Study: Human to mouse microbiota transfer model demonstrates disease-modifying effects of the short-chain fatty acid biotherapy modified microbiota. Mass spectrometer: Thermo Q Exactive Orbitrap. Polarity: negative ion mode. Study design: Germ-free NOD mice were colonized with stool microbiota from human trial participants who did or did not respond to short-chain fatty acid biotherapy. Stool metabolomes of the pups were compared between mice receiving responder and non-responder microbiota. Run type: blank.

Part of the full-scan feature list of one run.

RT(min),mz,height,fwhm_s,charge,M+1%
15.19,264.9870,5.8e4,30,-,-
15.19,438.8091,5.1e4,19,-,-
15.19,100.9737,5.0e4,46,-,-
15.19,137.0243,3.5e4,25,-,-
15.21,192.9983,4.4e4,15,-,-
15.21,178.8153,4.0e4,72,-,-
15.21,324.8569,4.0e4,32,-,-
15.24,524.7760,3.9e4,35,-,-
15.24,574.7513,3.3e4,34,-,-
15.26,199.0153,7.1e4,27,-,-
15.26,280.9609,5.7e4,15,-,-
15.26,136.0372,4.5e4,11,-,-
15.26,296.9344,3.3e4,17,-,-
15.27,544.7726,3.6e4,22,-,-
15.29,288.8969,6.0e4,33,-,-
15.29,94.9831,4.7e4,9,-,-
15.31,304.8602,8.6e4,39,-,-
15.31,174.9966,7.6e4,16,-,-
15.31,214.9892,5.2e4,16,-,-
15.32,510.7741,6.4e4,26,-,-
15.34,368.8392,7.4e4,35,-,-
15.34,421.8202,4.4e4,34,-,-
15.35,418.8127,7.4e4,20,-,-
15.35,206.9112,6.1e4,138,-,-
15.35,488.7781,5.0e4,23,-,-
15.35,100.9921,3.7e4,11,-,-
15.37,521.7703,4.9e4,14,-,-
15.37,444.7996,4.4e4,39,-,-
15.39,532.7642,1.2e5,38,-,-
15.39,175.0096,3.8e4,14,-,-
15.39,446.7956,3.8e4,35,-,-
15.39,457.7923,3.4e4,24,-,-
15.40,119.0432,1.0e5,16,-,-
15.40,159.0356,8.9e4,12,-,-
15.40,119.0301,6.4e4,14,-,-
15.40,116.9680,3.7e4,17,-,-
15.40,94.9879,3.5e4,52,-,-
15.40,198.9546,3.4e4,74,-,-
15.42,466.7896,1.0e5,46,-,-
15.42,136.0505,5.4e4,12,-,-
